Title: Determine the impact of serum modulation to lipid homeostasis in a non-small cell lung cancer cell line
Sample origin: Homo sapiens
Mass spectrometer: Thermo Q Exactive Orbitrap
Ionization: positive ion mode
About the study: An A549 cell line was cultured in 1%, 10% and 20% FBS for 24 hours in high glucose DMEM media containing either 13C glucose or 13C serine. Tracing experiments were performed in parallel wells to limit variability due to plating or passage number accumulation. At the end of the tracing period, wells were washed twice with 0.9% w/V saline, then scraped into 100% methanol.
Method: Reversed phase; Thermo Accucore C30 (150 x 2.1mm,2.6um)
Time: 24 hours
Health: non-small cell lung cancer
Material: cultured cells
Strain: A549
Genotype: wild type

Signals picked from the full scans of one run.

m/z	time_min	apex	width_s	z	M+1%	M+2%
847.642	18.36	8.6e5	5	1	72	102
429.087	18.36	4.7e5	10	-	-	-
845.636	18.36	4.4e5	6	-	-	-
846.639	18.36	3.9e5	6	-	-	-
651.143	18.36	3.4e5	9	1	63	-
855.674	18.36	3.3e5	7	-	-	-
832.238	18.36	2.5e5	39	-	-	-
454.336	18.36	1.4e5	9	-	-	-
850.652	18.37	8.3e5	5	-	-	-
756.549	18.37	7.4e5	4	-	-	-
730.535	18.37	4.0e5	5	-	-	-
665.582	18.37	1.5e5	4	-	-	-
712.338	18.37	1.4e5	5	-	-	-
807.647	18.38	8.6e5	9	1	60	107
983.255	18.38	2.5e5	5	1	85	-
822.620	18.38	1.6e5	3	-	-	-
906.603	18.39	6.1e5	6	-	-	-
552.565	18.39	3.5e5	4	-	-	-
534.554	18.39	2.4e5	3	-	-	-
712.567	18.39	1.4e5	4	-	-	-
556.172	18.39	1.2e5	8	-	-	-
811.661	18.40	8.1e5	14	1	45	-
538.518	18.40	7.9e5	6	1	45	-
801.628	18.40	6.8e5	4	-	-	-
520.507	18.40	6.1e5	6	-	-	-
705.560	18.40	5.5e5	18	-	-	-
908.611	18.40	4.2e5	6	-	-	-
532.548	18.40	3.0e5	5	-	-	-
1171.929	18.40	2.9e5	7	-	-	-
867.647	18.40	2.6e5	5	-	-	-
530.541	18.40	1.9e5	3	-	-	-
546.545	18.40	1.9e5	7	-	-	-
772.111	18.40	1.8e5	3	-	-	-
791.596	18.41	6.7e5	3	-	-	-
925.667	18.41	3.3e5	3	-	-	-
629.548	18.41	3.1e5	3	-	-	-
921.656	18.41	3.1e5	4	-	-	-
982.255	18.41	2.9e5	12	-	-	-
548.552	18.41	2.5e5	6	-	-	-
1174.440	18.41	2.5e5	5	-	-	-
713.569	18.41	2.4e5	12	-	-	-
537.164	18.41	2.2e5	12	-	-	-
793.600	18.42	9.7e5	12	-	-	-
703.535	18.42	7.4e5	9	1	42	-
556.404	18.42	4.3e5	43	-	-	-
779.097	18.42	4.0e5	9	-	-	-
907.608	18.42	3.9e5	5	-	-	-
788.127	18.42	2.9e5	9	-	-	-
225.042	18.42	1.6e5	5	-	-	-
729.552	18.43	9.2e5	6	-	-	-
800.624	18.43	6.4e5	7	-	-	-
798.538	18.43	5.6e5	14	-	-	-
909.613	18.43	4.0e5	7	1	60	94
778.096	18.43	3.3e5	9	-	-	-
801.547	18.43	3.2e5	7	-	-	-
707.578	18.43	2.3e5	5	-	-	-
209.679	18.43	1.4e5	5	-	-	-
512.379	18.43	1.2e5	3	-	-	-
780.099	18.44	4.0e5	7	1	76	-
1166.412	18.44	3.9e5	7	2	77	-
784.114	18.44	3.6e5	3	-	-	-
1163.402	18.44	3.0e5	6	2	112	-
1154.909	18.44	3.0e5	5	-	-	-
1170.929	18.44	2.9e5	6	-	-	-
777.090	18.44	2.9e5	5	-	-	-
1161.394	18.44	2.7e5	3	-	-	-
815.596	18.44	2.7e5	7	-	-	-
220.838	18.44	2.5e5	9	-	-	-
1173.438	18.44	2.4e5	5	-	-	-
220.841	18.44	1.5e5	4	-	-	-
742.538	18.45	5.4e5	10	1	53	-
785.119	18.45	3.5e5	9	-	-	-
715.577	18.45	3.2e5	6	-	-	-
1164.906	18.45	3.0e5	7	2	184	-
1176.408	18.45	2.9e5	6	1	89	-
1174.398	18.45	2.4e5	6	1	100	-
1185.938	18.45	2.3e5	6	-	-	-
716.519	18.45	1.9e5	4	-	-	-
730.555	18.46	4.0e5	3	-	-	-
786.123	18.46	3.9e5	9	-	-	-
802.624	18.46	3.5e5	2	-	-	-
1159.890	18.46	3.3e5	6	2	80	-
773.079	18.46	2.9e5	7	-	-	-
783.112	18.46	2.6e5	6	-	-	-
748.526	18.46	2.1e5	4	-	-	-
717.582	18.46	1.8e5	4	-	-	-
218.510	18.46	1.7e5	6	-	-	-
690.199	18.46	1.4e5	6	-	-	-
220.056	18.46	1.3e5	4	-	-	-
813.667	18.47	5.9e5	11	1	34	34
702.533	18.47	4.3e5	12	-	-	-
782.107	18.47	2.7e5	10	-	-	-
1162.900	18.47	2.6e5	9	-	-	-
211.099	18.47	1.2e5	5	-	-	-
1164.407	18.48	4.1e5	3	-	-	-
1176.912	18.48	2.8e5	7	2	91	-
1180.926	18.48	2.8e5	7	2	98	-
848.628	18.48	2.6e5	11	-	-	-
1169.926	18.48	2.3e5	7	-	-	-
784.569	18.49	7.4e5	11	-	-	-
570.571	18.49	4.4e5	5	-	-	-
1178.916	18.49	3.3e5	3	-	-	-
787.088	18.49	2.3e5	4	-	-	-
1171.891	18.49	2.3e5	3	2	105	-
675.506	18.49	2.0e5	4	-	-	-
535.556	18.49	1.8e5	4	-	-	-
1169.422	18.50	3.3e5	9	-	-	-
826.639	18.50	3.1e5	3	-	-	-
1173.900	18.50	2.6e5	5	-	-	-
799.542	18.50	2.4e5	12	-	-	-
813.647	18.50	2.4e5	8	-	-	-
520.435	18.51	9.9e5	14	-	-	-
807.602	18.51	5.7e5	5	1	47	-
806.602	18.51	4.4e5	14	-	-	-
712.525	18.51	4.2e5	6	-	-	-
825.613	18.51	2.9e5	10	-	-	-
823.721	18.51	9.9e5	11	-	-	-
827.564	18.51	4.2e5	7	-	-	-
827.643	18.51	3.9e5	5	-	-	-
789.132	18.51	2.9e5	6	-	-	-
827.622	18.51	2.5e5	11	-	-	-
271.311	18.51	2.0e5	4	-	-	-
1183.429	18.51	2.0e5	3	-	-	-
742.556	18.51	1.9e5	5	-	-	-
821.622	18.52	6.9e5	11	-	-	-
793.110	18.52	3.4e5	5	-	-	-
1184.437	18.52	2.7e5	5	-	-	-
792.104	18.52	2.6e5	12	-	-	-
897.653	18.52	2.2e5	5	-	-	-
715.535	18.52	2.2e5	6	-	-	-
795.115	18.52	2.0e5	4	-	-	-
845.644	18.52	1.9e5	13	-	-	-
475.413	18.52	1.6e5	4	-	-	-
552.272	18.52	1.3e5	6	-	-	-
200.315	18.52	1.2e5	7	-	-	-
823.627	18.53	6.7e5	10	-	-	-
825.635	18.53	6.3e5	5	-	-	-
492.440	18.53	4.9e5	11	-	-	-
824.554	18.53	4.1e5	8	-	-	-
824.613	18.53	2.2e5	7	-	-	-
922.288	18.53	2.1e5	3	-	-	-
593.559	18.53	1.8e5	5	-	-	-
388.392	18.53	1.1e5	3	-	-	-
822.719	18.54	6.8e5	14	-	-	-
786.087	18.54	3.1e5	7	-	-	-
382.279	18.54	2.4e5	970	-	-	-
829.570	18.54	1.5e5	5	-	-	-
705.588	18.54	1.4e5	6	-	-	-
741.553	18.55	6.2e5	6	-	-	-
822.625	18.55	4.6e5	6	-	-	-
849.659	18.55	3.1e5	15	-	-	-
1097.633	18.55	2.1e5	6	1	86	-
693.560	18.55	2.0e5	5	-	-	-
267.171	18.55	2.0e5	5	-	-	-
481.442	18.55	1.8e5	11	-	-	-
817.424	18.56	8.6e5	141	1	32	-
805.357	18.56	7.0e5	5	1	32	-
692.520	18.56	6.4e5	7	1	51	-
798.255	18.56	5.8e5	5	-	-	-
521.438	18.56	3.4e5	8	-	-	-
824.726	18.56	2.2e5	8	-	-	-
232.075	18.56	2.2e5	8	-	-	-
887.620	18.56	1.7e5	5	-	-	-
828.568	18.56	1.7e5	5	-	-	-
801.325	18.57	9.1e5	5	1	42	-
840.628	18.57	9.0e5	15	-	-	-
624.235	18.57	3.9e5	9	-	-	-
493.443	18.57	2.0e5	13	-	-	-
572.326	18.57	1.9e5	35	-	-	-
454.336	18.57	1.5e5	6	-	-	-
778.564	18.58	3.3e5	6	-	-	-
617.466	18.58	2.6e5	48	-	-	-
719.617	18.58	2.6e5	10	-	-	-
885.614	18.58	2.6e5	6	-	-	-
857.685	18.58	2.3e5	12	-	-	-
825.729	18.58	2.2e5	6	-	-	-
727.567	18.59	1.1e6	8	-	-	-
726.563	18.59	1.0e6	7	-	-	-
594.575	18.59	1.6e5	5	-	-	-
751.651	18.60	2.9e5	11	-	-	-
590.561	18.60	2.7e5	6	-	-	-
781.574	18.60	2.6e5	5	-	-	-
743.529	18.60	2.2e5	6	-	-	-
835.591	18.60	2.0e5	4	-	-	-
591.565	18.60	1.9e5	6	-	-	-
625.236	18.60	1.8e5	7	-	-	-
821.640	18.61	1.0e6	13	-	-	-
779.568	18.61	5.1e5	7	-	-	-
879.686	18.61	4.8e5	9	1	51	57
877.680	18.61	4.0e5	10	-	-	-
869.653	18.61	3.6e5	11	1	53	56
832.580	18.61	3.5e5	9	-	-	-
723.630	18.61	2.2e5	9	-	-	-
883.699	18.61	2.1e5	8	-	-	-
620.564	18.61	2.0e5	5	-	-	-
850.248	18.61	1.4e5	5	-	-	-
745.630	18.62	7.8e5	13	-	-	-
741.615	18.62	5.2e5	9	1	70	-
759.574	18.62	4.9e5	8	-	-	-
855.678	18.62	4.2e5	17	-	-	-
